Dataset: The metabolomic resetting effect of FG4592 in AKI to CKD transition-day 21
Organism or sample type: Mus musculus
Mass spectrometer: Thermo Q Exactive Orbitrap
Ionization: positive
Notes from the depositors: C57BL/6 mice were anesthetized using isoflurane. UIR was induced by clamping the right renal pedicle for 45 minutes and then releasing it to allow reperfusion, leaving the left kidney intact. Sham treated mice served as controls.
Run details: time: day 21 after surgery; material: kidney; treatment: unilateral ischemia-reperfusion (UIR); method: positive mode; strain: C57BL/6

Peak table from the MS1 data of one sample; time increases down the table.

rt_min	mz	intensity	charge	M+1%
7.00	223.1	4.9e5	-	-
7.00	90.5	3.5e5	-	-
7.00	593.9	3.3e5	-	-
7.00	192.1	3.3e5	-	-
7.00	99.5	2.9e5	-	-
7.00	225.1	2.7e5	-	-
7.00	130.0	2.0e5	-	-
7.00	594.3	1.9e5	-	-
7.02	158.1	2.2e6	1	4
7.02	263.7	1.2e6	-	-
7.02	391.3	7.4e5	-	-
7.02	263.9	6.3e5	-	-
7.02	244.2	5.6e5	-	-
7.02	526.4	4.9e5	-	-
7.02	151.1	3.7e5	-	-
7.02	164.1	2.8e5	-	-
7.02	526.9	2.7e5	-	-
7.02	159.1	2.7e5	-	-
7.05	158.1	1.1e6	1	7
7.05	290.2	8.3e5	-	-
7.05	111.1	6.9e5	-	-
7.05	120.1	6.6e5	-	-
7.05	758.6	3.6e5	-	-
7.05	351.2	3.6e5	-	-
7.05	157.0	3.1e5	-	-
7.05	152.1	2.2e5	-	-
7.05	211.1	2.1e5	-	-
7.05	351.6	2.1e5	-	-
7.07	190.0	2.5e6	1	9
7.07	758.8	9.9e5	-	-
7.07	759.0	9.9e5	-	-
7.07	129.1	5.3e5	-	-
7.07	344.2	3.3e5	-	-
7.07	110.5	2.3e5	-	-
7.07	217.2	2.1e5	-	-
7.07	137.1	2.0e5	-	-
7.07	141.1	1.9e5	-	-
7.10	144.1	8.1e5	-	-
7.10	160.1	3.7e5	-	-
7.10	129.1	3.1e5	-	-
7.13	224.1	8.4e5	1	13
7.13	187.1	3.0e5	-	-
7.13	165.1	2.6e5	-	-
7.13	99.1	2.5e5	-	-
7.13	271.2	2.4e5	-	-
7.15	171.1	2.2e6	1	19
7.15	113.0	1.3e6	-	-
7.15	199.2	8.0e5	-	-
7.15	457.1	6.6e5	-	-
7.15	181.1	4.8e5	-	-
7.15	222.1	4.0e5	-	-
7.15	251.1	3.9e5	-	-
7.15	253.2	3.8e5	-	-
7.15	171.1	3.4e5	-	-
7.15	200.2	2.7e5	-	-
7.15	155.1	2.3e5	-	-
7.15	222.1	2.2e5	-	-
7.15	188.1	1.8e5	-	-
7.18	132.1	3.6e6	1	6
7.18	102.1	2.0e6	-	-
7.18	102.1	1.8e6	-	-
7.18	123.1	1.4e6	-	-
7.18	294.1	1.0e6	-	-
7.18	128.1	1.0e6	-	-
7.18	166.1	9.3e5	1	20
7.18	144.1	8.9e5	-	-
7.18	194.1	7.5e5	-	-
7.18	120.1	7.3e5	1	8
7.18	111.0	6.5e5	-	-
7.18	167.0	4.9e5	-	-
7.18	154.1	3.4e5	-	-
7.18	182.1	1.9e5	-	-
7.20	223.1	4.9e5	-	-
7.20	129.1	4.9e5	-	-
7.20	138.1	4.4e5	-	-
7.20	186.1	2.4e5	-	-
7.20	117.1	2.3e5	-	-
7.20	227.2	2.0e5	-	-
7.23	205.1	2.1e6	-	-
7.23	144.1	8.8e5	-	-
7.23	155.2	3.8e5	-	-
7.23	237.2	3.3e5	-	-
7.25	160.1	2.6e6	-	-
7.25	155.0	2.6e6	1	10
7.25	194.1	7.6e5	-	-
7.25	129.1	3.9e5	-	-
7.25	275.1	3.1e5	-	-
7.25	458.3	2.3e5	-	-
7.25	168.1	2.0e5	-	-
7.25	191.0	2.0e5	-	-
7.25	288.9	1.9e5	-	-
7.28	128.1	8.9e5	-	-
7.28	140.1	6.4e5	-	-
7.28	144.1	4.9e5	-	-
7.28	130.2	4.7e5	-	-
7.28	146.1	3.8e5	-	-
7.28	139.0	3.0e5	-	-
7.28	174.1	2.6e5	-	-
7.28	152.1	2.5e5	-	-
7.28	288.7	2.2e5	-	-
7.28	110.5	2.2e5	-	-
7.28	125.1	2.1e5	-	-
7.28	182.1	1.8e5	-	-
7.31	300.2	2.5e6	-	-
7.31	102.1	2.0e6	1	6
7.31	599.4	1.6e6	-	-
7.31	111.1	7.2e5	-	-
7.31	127.1	6.7e5	-	-
7.31	107.1	4.9e5	-	-
7.31	114.1	4.7e5	-	-
7.31	88.1	3.8e5	-	-
7.31	180.1	1.9e5	-	-
7.33	246.2	2.4e6	1	13
7.33	99.1	2.3e5	-	-
7.36	294.9	1.2e6	-	-
7.36	123.1	1.0e6	-	-
7.36	128.1	8.9e5	-	-
7.36	202.2	7.3e5	-	-
7.36	222.1	6.5e5	-	-
7.36	187.1	3.3e5	-	-
7.36	174.1	3.1e5	-	-
7.36	131.1	2.0e5	-	-
7.38	127.0	1.2e6	-	-
7.38	117.1	1.0e6	-	-
7.38	131.1	8.8e5	-	-
7.38	318.2	4.0e5	-	-
7.38	146.1	3.9e5	-	-
7.38	167.1	2.3e5	-	-
7.38	185.1	1.9e5	-	-
7.41	128.1	8.1e5	-	-
7.41	86.1	6.2e5	-	-
7.41	151.1	4.5e5	-	-
7.41	138.1	3.4e5	-	-
7.41	208.1	3.3e5	-	-
7.41	99.0	3.0e5	-	-
7.41	84.1	2.9e5	-	-
7.41	112.0	2.5e5	-	-
7.43	144.1	8.6e5	-	-
7.43	268.2	8.4e5	1	14
7.43	126.1	7.7e5	-	-
7.43	172.1	5.8e5	-	-
7.43	107.1	5.5e5	-	-
7.43	204.1	4.1e5	-	-
7.43	237.2	2.9e5	1	26
7.43	137.1	2.5e5	-	-
7.43	125.1	2.5e5	-	-
7.46	155.0	2.5e6	-	-
7.46	246.2	2.3e6	1	13
7.46	223.2	9.2e5	1	14
7.46	245.1	9.1e5	-	-
7.46	183.0	6.3e5	-	-
7.46	129.1	5.2e5	-	-
7.46	217.1	3.5e5	-	-
7.46	117.1	2.8e5	-	-
7.48	205.1	2.2e6	-	-
7.48	208.9	1.1e6	-	-
7.48	190.1	9.0e5	1	18
7.48	211.0	4.3e5	-	-
7.48	151.9	3.1e5	-	-
7.48	169.1	2.4e5	-	-
7.48	146.9	2.3e5	-	-
7.51	132.1	3.6e6	-	-
7.51	171.1	2.3e6	1	9
7.51	388.3	2.0e6	-	-
7.51	295.2	1.8e6	-	-
7.51	188.9	1.8e6	1	3
7.51	190.9	1.7e6	-	-
7.51	441.8	1.6e6	-	-
7.51	113.0	1.4e6	-	-
7.51	206.9	1.2e6	-	-
7.51	128.1	9.7e5	-	-
7.51	144.1	9.5e5	-	-
7.51	144.1	9.1e5	-	-
7.51	442.3	8.2e5	-	-
7.51	295.5	6.4e5	-	-
7.51	193.0	4.8e5	-	-
7.51	237.2	3.2e5	-	-
7.51	186.1	2.4e5	-	-
7.51	154.1	1.9e5	-	-
7.54	294.9	3.6e6	-	-
7.54	599.4	3.3e6	1	34
7.54	300.7	2.9e6	-	-
7.54	137.0	2.9e6	-	-
7.54	145.9	2.2e6	1	4
7.54	104.1	1.5e6	1	6
7.54	160.1	1.0e6	1	10
7.54	635.4	6.2e5	-	-
7.54	882.6	5.1e5	-	-
7.54	284.2	4.4e5	-	-
7.54	146.1	4.0e5	1	20
7.54	211.1	2.6e5	-	-
7.54	284.5	2.1e5	-	-
7.54	154.0	1.8e5	-	-
7.56	127.0	1.3e6	-	-
7.56	850.5	2.5e5	1	55
7.59	132.1	3.1e6	1	7
7.59	137.0	2.2e6	-	-
7.59	194.1	7.2e5	-	-
7.59	117.1	1.9e5	-	-
7.61	171.1	2.0e6	1	12
